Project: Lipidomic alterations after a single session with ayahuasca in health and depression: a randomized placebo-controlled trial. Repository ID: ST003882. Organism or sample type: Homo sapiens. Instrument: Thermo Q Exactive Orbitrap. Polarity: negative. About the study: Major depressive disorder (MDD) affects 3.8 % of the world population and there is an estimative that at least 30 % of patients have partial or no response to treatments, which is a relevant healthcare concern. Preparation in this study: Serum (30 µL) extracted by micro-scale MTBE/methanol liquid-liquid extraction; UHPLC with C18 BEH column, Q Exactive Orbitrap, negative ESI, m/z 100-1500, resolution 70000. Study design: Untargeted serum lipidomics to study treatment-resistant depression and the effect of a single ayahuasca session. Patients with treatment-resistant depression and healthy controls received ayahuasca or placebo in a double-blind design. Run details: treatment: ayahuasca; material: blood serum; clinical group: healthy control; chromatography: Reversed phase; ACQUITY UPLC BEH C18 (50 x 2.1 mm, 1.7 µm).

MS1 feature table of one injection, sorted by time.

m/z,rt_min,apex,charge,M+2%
231.087,6.62,6.9e4,-,-
167.071,6.62,6.8e4,-,-
125.900,6.64,1.2e5,-,-
300.081,6.64,1.0e5,-,-
290.906,6.64,9.3e4,-,-
453.289,6.66,1.3e5,-,-
541.323,6.66,8.3e4,-,-
356.977,6.67,7.3e4,-,-
141.012,6.69,2.5e5,-,-
229.145,6.70,6.9e4,-,-
465.273,6.71,1.4e5,-,-
539.346,6.71,7.8e4,-,-
378.985,6.71,7.4e4,-,-
209.969,6.72,4.2e5,-,-
217.090,6.72,1.2e5,-,-
223.798,6.72,8.3e4,-,-
286.951,6.72,7.2e4,-,-
543.230,6.73,8.3e4,-,-
140.973,6.75,1.2e5,-,-
311.296,6.75,8.0e4,-,-
127.997,6.75,7.3e4,-,-
375.167,6.75,6.6e4,-,-
229.108,6.76,7.4e4,-,-
303.145,6.76,6.6e4,-,-
406.936,6.77,6.8e4,-,-
423.384,6.78,8.9e4,-,-
169.017,6.78,7.3e4,-,-
389.182,6.78,6.6e4,-,-
175.098,6.80,8.5e4,-,-
333.156,6.80,8.0e4,-,-
146.972,6.81,9.6e4,-,-
142.012,6.82,8.1e4,-,-
141.062,6.85,1.2e5,-,-
176.981,6.85,6.9e4,-,-
146.960,6.87,1.2e5,-,-
508.357,6.88,7.5e4,-,-
376.892,6.88,7.0e4,-,-
293.946,6.88,6.8e4,-,-
125.900,6.89,1.1e5,-,-
216.920,6.89,1.0e5,-,-
291.008,6.89,8.3e4,-,-
233.979,6.89,7.7e4,-,-
303.145,6.89,6.8e4,-,-
215.165,6.89,6.7e4,-,-
300.263,6.89,6.6e4,-,-
140.972,6.91,1.3e5,-,-
248.080,6.91,9.9e4,-,-
255.124,6.91,8.9e4,-,-
591.280,6.91,7.7e4,-,-
111.020,6.91,7.4e4,-,-
226.145,6.91,6.9e4,-,-
186.114,6.92,1.0e5,-,-
550.840,6.92,8.9e4,-,-
614.985,6.92,8.7e4,-,-
139.007,6.93,7.7e4,-,-
357.192,6.94,7.6e4,-,-
412.874,6.94,7.5e4,-,-
194.940,6.94,7.2e4,-,-
149.010,6.94,6.8e4,-,-
140.913,6.96,9.7e4,-,-
230.028,6.96,6.7e4,-,-
572.805,6.97,6.9e4,-,-
136.863,6.98,1.2e5,-,-
372.866,6.98,7.8e4,-,-
479.323,6.98,7.1e4,-,-
298.247,6.98,6.9e4,-,-
245.103,6.98,6.7e4,-,-
257.103,6.99,9.4e4,-,-
257.240,6.99,7.4e4,-,-
279.918,6.99,7.0e4,-,-
480.309,7.02,7.9e4,-,-
183.033,7.02,7.1e4,-,-
543.230,7.02,6.6e4,-,-
636.350,7.03,2.6e5,1,-
176.981,7.03,7.1e4,-,-
428.915,7.03,6.8e4,-,-
369.301,7.04,8.3e4,-,-
213.114,7.04,7.4e4,-,-
249.150,7.04,7.1e4,-,-
163.040,7.06,1.0e5,-,-
201.021,7.06,6.6e4,-,-
155.108,7.07,1.1e5,-,-
530.302,7.07,8.6e4,-,-
171.066,7.07,7.1e4,-,-
146.972,7.08,1.2e5,-,-
403.307,7.08,8.5e4,-,-
245.103,7.08,7.2e4,-,-
141.012,7.09,2.5e5,-,-
375.166,7.09,7.4e4,-,-
227.093,7.09,7.4e4,-,-
418.913,7.09,7.3e4,-,-
393.278,7.11,2.1e5,1,37
283.192,7.11,7.6e4,-,-
221.999,7.11,7.5e4,-,-
301.166,7.11,7.2e4,-,-
141.061,7.12,1.3e5,-,-
217.087,7.12,1.3e5,-,-
358.952,7.12,6.6e4,-,-
157.051,7.13,9.1e4,-,-
117.056,7.13,8.1e4,-,-
